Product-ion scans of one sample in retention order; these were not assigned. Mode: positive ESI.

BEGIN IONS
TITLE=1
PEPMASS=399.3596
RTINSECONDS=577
91.058 27
125.126 46
129.127 15
149.132 16
161.124 21
173.124 18
175.102 15
175.143 17
185.138 16
189.160 17
199.074 18
201.127 18
220.211 30
300.292 12
337.088 9
338.354 20
374.208 5
397.311 11
397.342 15
397.374 19
399.359 100
END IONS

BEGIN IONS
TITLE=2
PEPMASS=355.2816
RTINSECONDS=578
177.109 53
349.301 36
353.184 66
353.257 100
END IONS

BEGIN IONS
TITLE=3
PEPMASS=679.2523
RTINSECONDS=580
157.101 13
234.138 9
259.135 7
273.195 7
283.267 9
337.064 18
337.103 85
339.210 7
365.068 23
365.134 100
366.038 10
366.141 15
367.149 8
391.267 9
412.348 8
599.392 7
622.594 7
639.977 7
658.642 8
675.404 8
677.487 13
677.607 12
END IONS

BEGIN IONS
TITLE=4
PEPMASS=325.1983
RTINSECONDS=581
156.992 9
210.876 8
243.888 10
285.000 9
295.093 12
301.063 12
322.264 8
323.140 12
323.167 6
325.198 100
END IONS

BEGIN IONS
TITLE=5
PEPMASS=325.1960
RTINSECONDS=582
240.966 12
268.139 8
325.197 100
END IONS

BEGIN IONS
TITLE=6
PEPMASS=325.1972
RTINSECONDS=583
182.169 7
193.116 9
284.838 8
285.278 4
307.203 2
323.142 7
323.251 7
325.197 100
END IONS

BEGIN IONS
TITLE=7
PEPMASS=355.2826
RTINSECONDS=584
353.272 14
355.283 100
END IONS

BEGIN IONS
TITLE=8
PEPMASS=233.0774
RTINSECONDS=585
232.995 15
233.077 100
233.416 14
END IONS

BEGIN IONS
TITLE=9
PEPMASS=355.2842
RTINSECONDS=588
164.073 51
311.312 61
353.201 46
353.263 100
END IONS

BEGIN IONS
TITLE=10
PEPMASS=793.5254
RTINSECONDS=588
140.072 56
191.080 50
283.229 60
297.230 37
307.277 50
395.248 82
413.290 57
443.296 50
447.306 38
481.332 50
509.293 47
511.260 64
511.297 64
513.290 63
537.300 100
617.506 41
707.586 48
727.607 38
790.534 70
790.627 42
791.518 52
791.556 44
END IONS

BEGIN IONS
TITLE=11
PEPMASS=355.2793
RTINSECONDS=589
259.127 7
269.006 11
337.271 10
352.879 7
355.284 100
END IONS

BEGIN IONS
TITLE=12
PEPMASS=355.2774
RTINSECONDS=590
296.864 18
331.306 9
355.276 100
END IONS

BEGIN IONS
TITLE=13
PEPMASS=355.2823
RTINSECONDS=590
348.883 80
353.271 100
END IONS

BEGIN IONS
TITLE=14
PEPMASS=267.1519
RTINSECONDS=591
189.086 20
233.198 14
240.218 3
249.145 9
267.152 100
END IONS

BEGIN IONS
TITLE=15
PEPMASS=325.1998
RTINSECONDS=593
90.974 8
135.059 9
261.894 5
321.726 7
323.112 6
325.196 100
END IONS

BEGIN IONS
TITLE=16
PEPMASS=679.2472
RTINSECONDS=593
337.103 45
338.103 9
365.060 8
365.135 100
366.137 22
677.508 3
677.561 10
END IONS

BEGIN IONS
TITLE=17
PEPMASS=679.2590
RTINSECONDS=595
243.101 4
337.108 40
338.104 19
365.021 3
365.135 100
366.069 3
366.142 22
560.502 4
677.567 9
END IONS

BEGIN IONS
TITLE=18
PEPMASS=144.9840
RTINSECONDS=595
103.957 15
121.964 86
122.963 11
131.956 10
144.985 100
END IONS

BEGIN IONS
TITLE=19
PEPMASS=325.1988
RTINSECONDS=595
90.974 9
205.114 7
208.187 4
261.878 5
269.142 5
323.155 11
325.200 100
END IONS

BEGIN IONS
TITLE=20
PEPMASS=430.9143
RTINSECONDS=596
90.947 3
90.976 10
158.927 4
158.956 12
158.971 11
159.961 6
226.899 4
226.950 100
233.225 5
294.905 9
294.937 7
295.914 4
362.889 4
362.929 9
364.983 5
365.147 3
429.333 7
END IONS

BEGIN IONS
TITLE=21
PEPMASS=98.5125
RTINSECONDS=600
86.007 99
96.012 100
END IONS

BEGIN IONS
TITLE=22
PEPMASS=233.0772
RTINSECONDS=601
105.028 13
147.926 4
150.979 3
179.014 4
188.905 2
191.937 2
191.969 3
192.947 4
196.999 2
197.900 2
203.994 2
209.951 4
210.216 1
211.944 3
214.987 2
215.028 7
218.875 5
226.960 3
228.951 4
229.992 2
230.991 2
233.079 100
END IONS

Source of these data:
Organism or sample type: Homo sapiens
MS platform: maXis
Preparation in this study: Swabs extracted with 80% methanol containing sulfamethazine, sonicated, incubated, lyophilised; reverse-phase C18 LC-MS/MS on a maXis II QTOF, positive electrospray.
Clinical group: deceased
Material: skin swab
Method: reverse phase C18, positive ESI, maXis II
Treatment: decomposition of donor body outdoors
Extract: 80% methanol
Dataset: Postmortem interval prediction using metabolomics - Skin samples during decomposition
